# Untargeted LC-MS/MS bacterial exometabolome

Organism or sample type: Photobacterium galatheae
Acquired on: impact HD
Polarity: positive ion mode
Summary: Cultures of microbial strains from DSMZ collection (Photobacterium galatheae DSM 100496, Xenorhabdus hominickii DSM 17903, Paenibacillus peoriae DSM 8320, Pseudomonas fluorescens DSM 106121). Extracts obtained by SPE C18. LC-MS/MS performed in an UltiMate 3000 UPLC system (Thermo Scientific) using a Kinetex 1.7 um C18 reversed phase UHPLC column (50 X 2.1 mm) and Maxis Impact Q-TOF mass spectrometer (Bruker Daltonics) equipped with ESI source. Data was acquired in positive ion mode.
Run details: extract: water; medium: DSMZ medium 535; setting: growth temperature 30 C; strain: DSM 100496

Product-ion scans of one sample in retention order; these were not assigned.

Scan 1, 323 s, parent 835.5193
835.521 100
833.502 28
693.371 3
254.963 3
228.961 2
128.915 2

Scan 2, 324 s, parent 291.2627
291.262 100
149.073 2
123.053 4
111.039 2
110.038 2
109.034 15
96.024 7
95.014 2

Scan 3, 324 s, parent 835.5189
835.521 100
833.503 15
228.964 5
171.044 3
128.917 4

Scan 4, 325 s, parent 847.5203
847.521 100
734.431 1
693.377 1
455.245 1

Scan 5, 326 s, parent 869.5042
827.485 3
826.482 14
825.479 31
797.473 10
796.469 38
795.465 100
672.340 2
671.337 2
642.329 4
641.327 14
593.394 2
588.363 3
551.276 3
423.316 3
388.147 3
312.274 2

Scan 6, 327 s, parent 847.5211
847.520 100
829.506 1
735.436 1
734.436 2
693.384 1
455.240 1

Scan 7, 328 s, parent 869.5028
847.519 2
839.481 3
827.482 4
826.477 20
825.479 29
798.476 3
797.467 10
796.467 47
795.463 100
734.475 2
671.347 5
642.336 5
641.326 19
637.405 3
588.375 4
542.286 4
498.295 2
435.313 2
423.318 5
388.148 3
357.149 2
284.147 2

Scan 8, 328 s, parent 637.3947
637.394 100
526.318 2
525.310 5
524.307 19
523.324 2
454.265 3
453.266 5
407.263 2
337.092 3
306.927 2
244.931 2
228.960 6
186.966 2
162.016 2
160.987 3
154.956 2

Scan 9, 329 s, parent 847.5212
847.521 100
829.509 1
803.489 1
735.429 1
734.431 1
694.383 1
693.377 1
498.283 1
481.278 1
455.235 1
433.259 1

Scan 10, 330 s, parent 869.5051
869.518 7
827.506 5
826.480 17
825.476 34
798.475 7
797.475 17
796.469 53
795.467 100
738.462 4
734.482 5
671.331 4
642.337 4
641.326 17
588.383 4
498.287 7
481.280 7
385.199 4
328.211 4
326.257 6
284.138 4
245.164 7
187.116 5

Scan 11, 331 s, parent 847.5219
847.521 100
828.552 2
827.555 4
810.542 1
809.542 2
792.526 1
791.530 1
735.438 1
734.433 1
693.382 1
565.361 1
516.301 3
499.296 2
498.290 6
480.276 1
433.256 3
395.284 3
385.193 1
312.242 2
284.241 2
284.145 1
245.165 2

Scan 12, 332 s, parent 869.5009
866.504 2
829.493 4
828.490 12
827.498 39
826.480 4
825.480 4
809.497 3
799.489 6
798.490 33
797.481 100
797.232 2
796.470 8
795.470 11
671.346 3
642.325 3
641.328 13
588.367 2
553.305 2
551.293 3
437.312 3
388.147 2
245.166 3
